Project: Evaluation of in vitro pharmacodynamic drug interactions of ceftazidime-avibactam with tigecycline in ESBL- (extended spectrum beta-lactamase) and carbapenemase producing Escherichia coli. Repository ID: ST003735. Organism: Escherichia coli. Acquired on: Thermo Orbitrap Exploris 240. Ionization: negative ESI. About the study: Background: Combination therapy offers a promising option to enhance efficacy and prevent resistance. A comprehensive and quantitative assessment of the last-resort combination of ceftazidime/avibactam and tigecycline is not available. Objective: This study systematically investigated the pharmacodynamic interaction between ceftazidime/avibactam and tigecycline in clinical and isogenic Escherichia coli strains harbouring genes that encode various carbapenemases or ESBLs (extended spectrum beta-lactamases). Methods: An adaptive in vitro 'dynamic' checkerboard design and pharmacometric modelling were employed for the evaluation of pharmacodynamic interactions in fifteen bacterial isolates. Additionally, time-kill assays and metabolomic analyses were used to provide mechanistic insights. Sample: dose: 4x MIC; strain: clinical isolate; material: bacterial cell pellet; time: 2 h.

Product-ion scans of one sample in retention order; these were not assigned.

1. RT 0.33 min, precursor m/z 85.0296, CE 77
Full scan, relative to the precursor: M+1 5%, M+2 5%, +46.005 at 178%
85.0299[100]
66.3171[22]

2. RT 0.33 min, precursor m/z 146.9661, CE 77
120.0575[9]
105.0461[10]
61.9884[100]
46.8985[5]
45.9936[7]
41.0145[8]

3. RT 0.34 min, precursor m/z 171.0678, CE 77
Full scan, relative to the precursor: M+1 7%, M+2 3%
171.0678[100]
65.0145[54]

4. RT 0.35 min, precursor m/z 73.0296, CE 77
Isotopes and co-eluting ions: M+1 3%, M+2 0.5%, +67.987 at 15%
73.0296[100]
48.9686[1]
48.9032[1]

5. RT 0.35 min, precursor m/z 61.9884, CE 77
61.9885[100]
45.9935[8]

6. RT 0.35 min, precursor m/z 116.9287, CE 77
116.9285[100]
99.9260[39]
90.0098[9]
45.0241[2]

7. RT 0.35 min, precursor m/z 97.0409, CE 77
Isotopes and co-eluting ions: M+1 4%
97.0408[97]
78.9670[100]
78.9596[92]
41.9985[51]

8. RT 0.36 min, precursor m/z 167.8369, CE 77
167.8369[8]
132.8681[100]
117.0056[4]
110.5999[4]
67.2963[5]
56.6663[4]
41.3341[5]

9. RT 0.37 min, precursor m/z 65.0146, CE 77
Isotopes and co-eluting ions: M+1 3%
65.0146[100]
64.0068[3]

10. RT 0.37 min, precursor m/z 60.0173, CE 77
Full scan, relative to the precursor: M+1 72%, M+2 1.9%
60.0173[100]
59.9855[2]

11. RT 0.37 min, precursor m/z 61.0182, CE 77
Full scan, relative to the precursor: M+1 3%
61.0182[100]
60.9933[2]

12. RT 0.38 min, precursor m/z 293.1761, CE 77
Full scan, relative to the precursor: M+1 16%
293.1786[4]
274.8828[6]
236.1057[65]
221.1548[100]
220.1471[57]
192.1161[7]
96.9605[6]
71.0140[8]
